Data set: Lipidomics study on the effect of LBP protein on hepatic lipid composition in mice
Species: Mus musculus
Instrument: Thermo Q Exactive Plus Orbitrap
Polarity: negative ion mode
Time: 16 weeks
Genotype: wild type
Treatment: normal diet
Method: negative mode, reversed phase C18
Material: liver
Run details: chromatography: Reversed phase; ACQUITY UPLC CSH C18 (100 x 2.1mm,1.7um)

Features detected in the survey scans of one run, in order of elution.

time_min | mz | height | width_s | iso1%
8.90 | 1122.4385 | 1.0e5 | 6 | -
8.90 | 1070.4224 | 9.9e4 | 6 | 78
8.90 | 362.9387 | 9.7e4 | 10 | -
8.90 | 440.8851 | 9.2e4 | 10 | -
8.90 | 530.8628 | 8.0e4 | 6 | -
8.90 | 941.4794 | 7.9e4 | 6 | -
8.90 | 508.8731 | 7.5e4 | 6 | -
8.90 | 524.8454 | 7.2e4 | 8 | -
8.90 | 288.9345 | 6.9e4 | 10 | -
8.90 | 456.8585 | 6.7e4 | 7 | -
8.90 | 248.8980 | 6.5e4 | 7 | -
8.90 | 439.8856 | 5.6e4 | 6 | -
8.90 | 1050.4398 | 5.4e4 | 6 | -
8.93 | 873.5462 | 3.1e5 | 7 | 50
8.93 | 452.9200 | 2.8e5 | 7 | -
8.93 | 520.9067 | 1.2e5 | 6 | -
8.93 | 280.9363 | 1.2e5 | 11 | -
8.93 | 215.0176 | 1.2e5 | 11 | -
8.93 | 388.8714 | 1.0e5 | 10 | -
8.93 | 1128.4546 | 8.6e4 | 6 | -
8.93 | 218.9804 | 4.5e4 | 10 | -
8.95 | 902.5868 | 3.3e5 | 6 | -
8.95 | 980.5033 | 3.2e5 | 4 | -
9.00 | 892.4606 | 3.2e5 | 7 | -
9.02 | 956.5139 | 3.4e5 | 8 | 53
9.02 | 206.8955 | 3.1e5 | 8 | -
9.02 | 972.4856 | 2.4e5 | 6 | -
9.02 | 471.3291 | 2.2e5 | 12 | -
9.02 | 985.4689 | 2.0e5 | 8 | -
9.02 | 362.8729 | 1.5e5 | 99 | -
9.04 | 1772.0918 | 3.3e5 | 5 | -
9.04 | 230.0189 | 2.8e5 | 19 | -
9.04 | 1015.5033 | 1.9e5 | 10 | -
9.04 | 257.1737 | 1.4e5 | 15 | -
9.06 | 291.0391 | 3.0e5 | 138 | -
9.06 | 215.1269 | 2.8e5 | 83 | -
9.06 | 216.0050 | 2.2e5 | 218 | -
9.06 | 818.5277 | 2.1e5 | 10 | -
9.09 | 1571.0779 | 2.7e5 | 5 | -
9.09 | 817.5307 | 1.5e5 | 10 | -
9.11 | 767.5281 | 3.0e5 | 5 | -
9.11 | 864.5687 | 2.5e5 | 5 | -
9.11 | 899.5599 | 2.2e5 | 5 | -
9.11 | 213.3936 | 1.9e5 | 7 | -
9.13 | 213.1428 | 2.9e5 | 7 | -
9.13 | 247.1168 | 2.4e5 | 197 | -
9.16 | 699.4943 | 2.5e5 | 6 | -
9.20 | 802.9654 | 2.9e5 | 8 | -
9.20 | 202.6311 | 1.8e5 | 10 | -
9.22 | 884.4597 | 2.3e5 | 7 | -
9.22 | 327.2154 | 1.6e5 | 12 | -
9.22 | 285.2050 | 1.6e5 | 109 | -
9.22 | 846.5828 | 1.3e5 | 8 | -
9.22 | 215.0905 | 1.3e5 | 32 | -
9.22 | 219.0853 | 1.1e5 | 8 | -
9.24 | 837.5411 | 2.9e5 | 8 | -
9.24 | 916.5338 | 2.2e5 | 10 | -
9.27 | 814.5348 | 3.3e5 | 5 | -
9.27 | 854.5177 | 3.2e5 | 10 | 58
9.27 | 287.2207 | 1.4e5 | 37 | -
9.27 | 211.1321 | 1.3e5 | 22 | -
9.27 | 215.1633 | 9.0e4 | 16 | -
9.29 | 860.5135 | 2.8e5 | 11 | -
9.29 | 1654.1117 | 2.4e5 | 6 | -
9.29 | 242.1744 | 1.1e5 | 37 | -
9.32 | 958.5289 | 3.4e5 | 6 | -
9.32 | 207.1486 | 1.9e5 | 8 | -
9.32 | 880.5330 | 1.8e5 | 5 | -
9.34 | 1496.0568 | 2.8e5 | 7 | 118
9.34 | 207.3936 | 2.2e5 | 5 | -
9.34 | 500.3639 | 1.8e5 | 19 | -
9.36 | 1590.0620 | 3.1e5 | 5 | 86
9.36 | 836.4705 | 2.8e5 | 7 | -
9.36 | 299.2570 | 1.7e5 | 62 | -
9.36 | 229.1426 | 1.7e5 | 79 | -
9.36 | 799.4633 | 8.6e4 | 5 | -
9.36 | 211.0957 | 8.3e4 | 48 | -
9.38 | 936.4469 | 2.8e5 | 7 | 48
9.38 | 226.7993 | 2.5e5 | 23 | -
9.38 | 1004.4368 | 1.5e5 | 5 | -
9.38 | 864.4461 | 1.1e5 | 7 | -
9.38 | 229.1063 | 1.1e5 | 51 | -
9.38 | 205.0235 | 5.7e4 | 12 | -
9.41 | 1504.0249 | 3.4e5 | 6 | 86
9.41 | 836.5764 | 2.6e5 | 6 | 43
9.41 | 900.5646 | 1.3e5 | 6 | -
9.41 | 344.1331 | 9.7e4 | 28 | -
9.41 | 377.0829 | 7.7e4 | 6 | -
9.43 | 848.4806 | 2.4e5 | 6 | -
9.43 | 851.5581 | 1.4e5 | 15 | -
9.43 | 299.9169 | 8.1e4 | 7 | -
9.43 | 272.2293 | 7.5e4 | 35 | -
9.45 | 849.4928 | 2.5e5 | 6 | -
9.45 | 862.4827 | 2.5e5 | 6 | 47
9.45 | 978.4361 | 2.5e5 | 6 | -
9.45 | 1036.4696 | 2.2e5 | 6 | -
9.45 | 1030.4508 | 1.7e5 | 6 | -
9.45 | 879.5057 | 1.3e5 | 7 | -
9.45 | 266.1496 | 1.2e5 | 11 | -
9.45 | 958.4496 | 1.0e5 | 7 | -
9.45 | 307.1893 | 7.8e4 | 43 | -
9.45 | 214.9510 | 7.5e4 | 27 | -
9.45 | 208.1270 | 7.1e4 | 6 | -
9.47 | 791.5357 | 3.2e5 | 6 | -
9.47 | 761.5775 | 2.8e5 | 6 | -
9.47 | 775.5362 | 2.1e5 | 14 | -
9.47 | 221.8901 | 1.9e5 | 5 | -
9.47 | 862.5894 | 1.7e5 | 7 | -
9.47 | 232.9298 | 1.1e5 | 18 | -
9.47 | 215.9853 | 8.3e4 | 7 | -
9.47 | 217.1060 | 7.2e4 | 43 | -
9.47 | 269.1740 | 5.8e4 | 40 | -
9.50 | 1023.5346 | 3.4e5 | 7 | -
9.50 | 988.5442 | 2.3e5 | 10 | 64
9.50 | 1548.0860 | 2.0e5 | 6 | 102
9.50 | 842.5420 | 1.0e5 | 5 | -
9.50 | 848.5393 | 9.1e4 | 7 | -
9.50 | 213.1481 | 8.1e4 | 16 | -
9.50 | 390.9039 | 7.4e4 | 36 | -
9.50 | 204.9386 | 5.6e4 | 42 | -
9.52 | 1032.5328 | 3.1e5 | 8 | 63
9.52 | 1026.5164 | 2.0e5 | 10 | 52
9.52 | 880.5337 | 1.9e5 | 7 | 53
9.52 | 1100.5202 | 1.3e5 | 8 | -
9.52 | 954.5169 | 1.0e5 | 8 | -
9.52 | 271.1896 | 7.7e4 | 19 | -
9.52 | 241.0237 | 7.6e4 | 43 | -
9.52 | 239.1271 | 7.1e4 | 21 | -
9.54 | 810.5623 | 3.0e5 | 7 | 50
9.54 | 958.5288 | 2.9e5 | 8 | 59
9.54 | 974.5020 | 2.5e5 | 7 | 34
9.54 | 301.5394 | 2.3e5 | 6 | -
9.54 | 207.3937 | 1.8e5 | 7 | -
9.54 | 845.5600 | 1.6e5 | 14 | -
9.54 | 768.5515 | 1.6e5 | 7 | -
9.54 | 1566.0619 | 1.5e5 | 4 | -
9.54 | 1042.4888 | 1.4e5 | 7 | -
9.54 | 821.5441 | 1.2e5 | 5 | -
9.54 | 283.2621 | 9.7e4 | 14 | -
9.54 | 270.2137 | 8.0e4 | 43 | -
9.54 | 207.3995 | 7.6e4 | 5 | -
9.54 | 228.7967 | 5.5e4 | 8 | -
9.57 | 772.4617 | 3.0e5 | 7 | 45
9.57 | 858.5438 | 2.7e5 | 7 | 69
9.57 | 912.4498 | 2.6e5 | 7 | 42
9.57 | 860.4329 | 2.5e5 | 7 | 65
9.57 | 928.4193 | 1.8e5 | 6 | -
9.57 | 926.5289 | 1.5e5 | 7 | -
9.57 | 840.4490 | 1.4e5 | 7 | -
9.57 | 980.4382 | 1.2e5 | 12 | -
9.57 | 257.2102 | 4.5e4 | 30 | -
9.59 | 986.4542 | 1.6e5 | 7 | -
9.59 | 812.4718 | 1.4e5 | 7 | 59
9.59 | 967.5495 | 1.1e5 | 6 | -
9.59 | 834.4516 | 1.0e5 | 6 | -
9.59 | 867.4645 | 9.0e4 | 10 | -
9.59 | 472.3329 | 7.0e4 | 14 | -
9.59 | 255.1220 | 6.8e4 | 12 | -
9.59 | 281.1738 | 5.5e4 | 37 | -
9.59 | 213.6473 | 5.4e4 | 7 | -
9.59 | 253.1428 | 4.6e4 | 29 | -
9.59 | 325.8600 | 4.3e4 | 17 | -
9.61 | 1524.0911 | 7.7e4 | 6 | 97
9.61 | 1520.8346 | 6.9e4 | 6 | -
9.61 | 297.2050 | 6.6e4 | 43 | -
9.61 | 241.1789 | 6.1e4 | 32 | -
9.64 | 1426.8327 | 3.1e5 | 7 | 81
9.64 | 990.5615 | 2.8e5 | 8 | 59
9.64 | 844.5065 | 1.1e5 | 6 | -
9.64 | 844.5580 | 9.4e4 | 8 | -
9.64 | 1058.5478 | 8.7e4 | 11 | -
9.64 | 377.0832 | 7.1e4 | 15 | -
9.64 | 221.1528 | 6.2e4 | 32 | -
9.64 | 309.1688 | 6.1e4 | 24 | -
9.64 | 215.9861 | 5.4e4 | 8 | -
9.64 | 1000.5090 | 5.1e4 | 11 | -
9.64 | 230.0473 | 4.8e4 | 25 | -
9.66 | 938.4644 | 2.8e5 | 7 | 55
9.66 | 866.5871 | 2.1e5 | 7 | 39
9.66 | 886.4497 | 2.1e5 | 7 | 72
9.66 | 954.4350 | 1.8e5 | 7 | 55
9.66 | 1006.4510 | 1.6e5 | 7 | -
9.66 | 825.4940 | 1.5e5 | 7 | -
9.66 | 838.4870 | 1.4e5 | 5 | -
9.66 | 824.4812 | 1.3e5 | 7 | -
9.66 | 854.5044 | 1.1e5 | 4 | -
9.66 | 908.5033 | 7.8e4 | 5 | -
9.66 | 830.4890 | 6.8e4 | 25 | -
9.66 | 208.0631 | 5.8e4 | 25 | -
9.66 | 868.4271 | 5.0e4 | 7 | -
9.66 | 257.1011 | 4.7e4 | 33 | -
9.66 | 857.5104 | 4.2e4 | 11 | -
9.68 | 1012.4677 | 2.2e5 | 7 | 51
9.68 | 866.4597 | 1.6e5 | 11 | -
9.68 | 387.1118 | 1.5e5 | 48 | -
9.68 | 860.4718 | 1.3e5 | 7 | -
9.68 | 280.9362 | 1.2e5 | 35 | -
9.68 | 1074.4380 | 1.2e5 | 6 | -
9.68 | 1080.4533 | 1.1e5 | 6 | -
9.68 | 1022.4251 | 9.8e4 | 7 | -
9.68 | 934.4520 | 9.2e4 | 7 | -
9.68 | 890.4123 | 7.3e4 | 7 | -
9.68 | 960.4552 | 7.0e4 | 7 | -
9.68 | 924.4912 | 7.0e4 | 7 | -
9.68 | 936.4506 | 5.9e4 | 6 | -
9.71 | 568.4913 | 2.0e5 | 4 | 27
9.71 | 650.3982 | 1.5e5 | 6 | -
9.71 | 745.4798 | 1.2e5 | 26 | 41
9.71 | 762.5627 | 5.5e4 | 14 | -
9.71 | 390.8897 | 4.2e4 | 11 | -
9.71 | 503.8781 | 4.2e4 | 12 | -
9.73 | 326.9010 | 2.2e5 | 32 | -
9.73 | 761.5304 | 1.5e5 | 6 | -
9.73 | 211.8809 | 1.4e5 | 11 | -
9.73 | 699.4741 | 1.3e5 | 68 | -
9.73 | 333.1330 | 1.2e5 | 33 | -
9.73 | 294.9512 | 1.0e5 | 22 | -
9.73 | 388.8714 | 9.5e4 | 15 | -
9.73 | 894.5419 | 9.2e4 | 30 | -
9.73 | 436.8749 | 8.7e4 | 7 | -
9.73 | 374.9039 | 8.6e4 | 10 | -
9.73 | 440.8858 | 8.5e4 | 14 | -
9.73 | 926.5101 | 5.6e4 | 18 | -
9.73 | 455.0993 | 5.5e4 | 26 | -
9.73 | 219.8434 | 5.0e4 | 11 | -
9.73 | 650.8645 | 4.9e4 | 7 | -
9.73 | 763.5677 | 4.5e4 | 12 | -
9.73 | 506.3323 | 4.0e4 | 12 | -
9.75 | 452.9198 | 2.6e5 | 11 | -
9.75 | 1478.8651 | 2.3e5 | 6 | 79
9.75 | 446.9030 | 2.2e5 | 11 | -
9.75 | 880.5622 | 2.0e5 | 6 | -
9.75 | 514.8897 | 1.9e5 | 10 | -
9.75 | 367.9040 | 1.5e5 | 30 | -
9.75 | 462.8756 | 1.4e5 | 12 | -
9.75 | 304.9122 | 1.2e5 | 14 | -
9.75 | 254.9149 | 1.1e5 | 14 | -
9.75 | 306.9172 | 1.1e5 | 11 | -
9.75 | 816.5111 | 1.1e5 | 6 | -
9.75 | 582.8775 | 1.0e5 | 8 | -
9.75 | 948.5478 | 1.0e5 | 6 | -
9.75 | 530.8627 | 9.4e4 | 10 | -
9.75 | 588.8947 | 8.5e4 | 10 | -
9.75 | 288.9346 | 8.2e4 | 12 | -
9.75 | 384.8594 | 8.0e4 | 14 | -
9.75 | 456.8582 | 8.0e4 | 25 | -
9.75 | 442.8911 | 7.9e4 | 8 | -
9.75 | 276.7972 | 7.7e4 | 13 | -
9.75 | 524.8456 | 6.9e4 | 14 | -
9.75 | 248.8980 | 6.4e4 | 18 | -
9.75 | 368.8870 | 6.1e4 | 10 | -
9.75 | 238.9300 | 5.7e4 | 10 | -
9.75 | 439.8856 | 5.5e4 | 8 | -
9.75 | 262.8780 | 5.4e4 | 6 | -
9.75 | 576.8602 | 5.4e4 | 7 | -
9.75 | 592.8326 | 5.2e4 | 6 | -
9.75 | 874.4818 | 5.1e4 | 10 | -
9.75 | 504.8628 | 4.9e4 | 7 | -
9.75 | 800.5442 | 4.7e4 | 6 | -
9.75 | 443.8623 | 4.1e4 | 7 | -
9.75 | 225.1476 | 4.0e4 | 14 | -
9.75 | 218.9805 | 3.9e4 | 7 | -
9.77 | 310.9288 | 3.3e5 | 15 | -
9.77 | 384.9329 | 3.3e5 | 11 | -
9.77 | 752.5198 | 2.1e5 | 8 | -
9.77 | 520.9068 | 1.9e5 | 10 | -
9.77 | 824.5408 | 1.6e5 | 10 | 59
9.77 | 362.9385 | 1.1e5 | 14 | -
9.77 | 786.5606 | 9.6e4 | 6 | -
9.77 | 962.4636 | 9.5e4 | 8 | -
9.77 | 822.4781 | 9.5e4 | 8 | 55
9.77 | 322.9022 | 7.1e4 | 11 | -
9.77 | 508.8727 | 7.0e4 | 12 | -
9.77 | 598.8505 | 6.3e4 | 7 | -
9.77 | 400.9065 | 6.1e4 | 7 | -
9.77 | 978.4359 | 5.9e4 | 6 | -
9.77 | 687.4938 | 5.6e4 | 10 | -
9.77 | 536.8806 | 5.6e4 | 6 | -
9.77 | 1030.4510 | 5.4e4 | 6 | -
9.77 | 308.9140 | 5.3e4 | 6 | -
9.77 | 468.8938 | 5.2e4 | 8 | -
9.77 | 254.9373 | 5.1e4 | 11 | -
9.77 | 890.4636 | 5.1e4 | 6 | -
9.77 | 895.4808 | 4.9e4 | 7 | -
9.80 | 906.5797 | 2.4e5 | 6 | 49
9.80 | 968.4808 | 2.0e5 | 8 | 63
9.80 | 1453.8519 | 1.2e5 | 7 | -
9.80 | 1036.4673 | 1.0e5 | 8 | 54
9.80 | 215.0306 | 7.6e4 | 28 | -
9.80 | 910.4490 | 6.6e4 | 7 | -
9.80 | 430.9256 | 4.4e4 | 8 | -
9.80 | 404.8795 | 4.4e4 | 8 | -
9.82 | 952.5440 | 2.9e5 | 6 | 62
9.82 | 981.5659 | 1.6e5 | 6 | -
9.82 | 1020.5268 | 1.2e5 | 10 | 51
9.82 | 868.6013 | 1.1e5 | 10 | -
9.82 | 1091.5201 | 1.0e5 | 7 | -
9.82 | 849.4922 | 5.0e4 | 6 | -
9.84 | 349.8726 | 3.4e5 | 15 | -
9.84 | 491.3561 | 2.8e5 | 37 | 33
9.84 | 1023.5345 | 2.1e5 | 8 | -
9.84 | 361.1609 | 1.1e5 | 19 | -
9.84 | 505.3294 | 1.0e5 | 44 | -
9.84 | 273.1325 | 6.1e4 | 30 | -
9.84 | 228.7969 | 5.6e4 | 7 | -
9.84 | 1088.5134 | 5.4e4 | 7 | -
9.84 | 403.2619 | 4.5e4 | 10 | -
9.87 | 895.5777 | 1.9e5 | 7 | -
9.87 | 743.5283 | 1.1e5 | 7 | -
9.87 | 225.9582 | 6.1e4 | 29 | -
9.87 | 214.9923 | 5.9e4 | 25 | -
9.87 | 271.1535 | 4.8e4 | 26 | -
9.87 | 295.1893 | 4.4e4 | 18 | -
9.87 | 225.0749 | 3.8e4 | 14 | -
9.89 | 1024.5181 | 3.5e5 | 4 | 59
9.89 | 1076.5315 | 2.8e5 | 7 | 54
9.89 | 1712.1747 | 2.6e5 | 5 | -
9.89 | 1092.5041 | 2.3e5 | 7 | 46
9.89 | 219.8975 | 1.9e5 | 7 | -
9.89 | 962.5480 | 1.8e5 | 5 | 80
9.89 | 1004.5338 | 1.8e5 | 8 | -
9.89 | 930.5497 | 1.8e5 | 8 | 65
9.89 | 210.9477 | 1.7e5 | 51 | -
9.89 | 992.5673 | 1.5e5 | 5 | 60
9.89 | 214.9982 | 1.5e5 | 29 | -
9.89 | 1144.5182 | 1.5e5 | 8 | 56
9.89 | 219.6534 | 1.4e5 | 5 | -
9.89 | 960.4936 | 1.3e5 | 5 | 61
9.89 | 1160.4910 | 1.1e5 | 8 | 65
9.89 | 939.5467 | 1.1e5 | 5 | -
9.89 | 1072.5190 | 1.1e5 | 7 | -
9.89 | 1006.5290 | 1.1e5 | 10 | -
9.89 | 1065.5184 | 1.0e5 | 5 | -
9.89 | 1030.5361 | 1.0e5 | 7 | 90
9.89 | 236.1036 | 9.3e4 | 33 | -
9.89 | 1060.5546 | 8.7e4 | 7 | -
9.89 | 341.1065 | 8.7e4 | 36 | -
9.89 | 219.9042 | 8.6e4 | 5 | -
9.89 | 1140.5060 | 6.7e4 | 6 | -
9.89 | 522.1916 | 5.6e4 | 17 | -
9.89 | 1137.5000 | 5.3e4 | 5 | -
9.89 | 460.3278 | 5.2e4 | 39 | -
9.89 | 245.1012 | 5.2e4 | 14 | -
9.89 | 223.1322 | 4.6e4 | 24 | -
9.91 | 1150.5356 | 2.2e5 | 8 | 70
9.91 | 230.9539 | 2.2e5 | 48 | -
9.91 | 858.5228 | 1.9e5 | 7 | 40
9.91 | 301.5446 | 1.6e5 | 4 | -
9.91 | 972.5899 | 1.5e5 | 7 | 54
9.91 | 998.5342 | 9.7e4 | 5 | 61
9.91 | 1218.5214 | 9.5e4 | 7 | 38
9.91 | 335.8888 | 8.2e4 | 40 | -
9.91 | 910.5735 | 7.9e4 | 10 | -
9.91 | 1128.5404 | 5.2e4 | 5 | -
9.91 | 1099.5312 | 5.1e4 | 5 | -
9.91 | 299.9584 | 4.4e4 | 12 | -
9.91 | 262.1360 | 4.2e4 | 11 | -
9.91 | 217.9964 | 4.2e4 | 11 | -
9.91 | 237.1114 | 4.0e4 | 12 | -
9.93 | 306.9353 | 1.5e5 | 47 | -
9.93 | 702.5041 | 1.5e5 | 8 | -
9.93 | 852.4666 | 1.0e5 | 6 | -
9.93 | 203.0584 | 9.9e4 | 33 | -
9.93 | 229.8724 | 8.8e4 | 40 | -
9.93 | 204.9549 | 7.6e4 | 41 | -
9.93 | 228.9582 | 6.2e4 | 28 | -
9.96 | 788.5768 | 2.9e5 | 8 | 50
9.96 | 888.4930 | 2.7e5 | 7 | 43
9.96 | 902.5095 | 2.5e5 | 7 | 61
9.96 | 970.4961 | 1.4e5 | 7 | -
9.96 | 226.9640 | 1.2e5 | 30 | -
9.96 | 700.4778 | 7.3e4 | 33 | -
9.96 | 1038.4800 | 6.6e4 | 7 | -
9.96 | 371.8985 | 5.4e4 | 25 | -
9.96 | 325.8600 | 4.9e4 | 7 | -
9.96 | 356.9185 | 4.6e4 | 25 | -
9.96 | 395.8913 | 4.0e4 | 7 | -
9.98 | 384.9328 | 3.2e5 | 8 | -
9.98 | 452.9198 | 2.6e5 | 8 | -
9.98 | 446.9027 | 2.1e5 | 10 | -
9.98 | 514.8895 | 1.7e5 | 8 | -
9.98 | 462.8753 | 1.6e5 | 10 | -
9.98 | 870.5422 | 1.5e5 | 8 | -
9.98 | 520.9066 | 1.4e5 | 8 | -
9.98 | 211.8808 | 1.3e5 | 5 | -
9.98 | 258.9139 | 1.2e5 | 28 | -
9.98 | 306.9170 | 1.2e5 | 8 | -
9.98 | 530.8622 | 1.2e5 | 7 | -
9.98 | 299.9169 | 1.2e5 | 14 | -
9.98 | 435.8909 | 9.9e4 | 8 | -
9.98 | 582.8777 | 7.8e4 | 8 | -
9.98 | 384.8593 | 7.4e4 | 5 | -
9.98 | 402.8822 | 7.0e4 | 32 | -
9.98 | 238.9298 | 6.7e4 | 7 | -
9.98 | 322.9019 | 6.5e4 | 5 | -
9.98 | 219.8435 | 4.8e4 | 5 | -
9.98 | 375.8754 | 4.3e4 | 7 | -
9.98 | 436.8749 | 4.3e4 | 7 | -
9.98 | 404.8792 | 4.3e4 | 5 | -
10.00 | 884.4984 | 1.7e5 | 7 | -
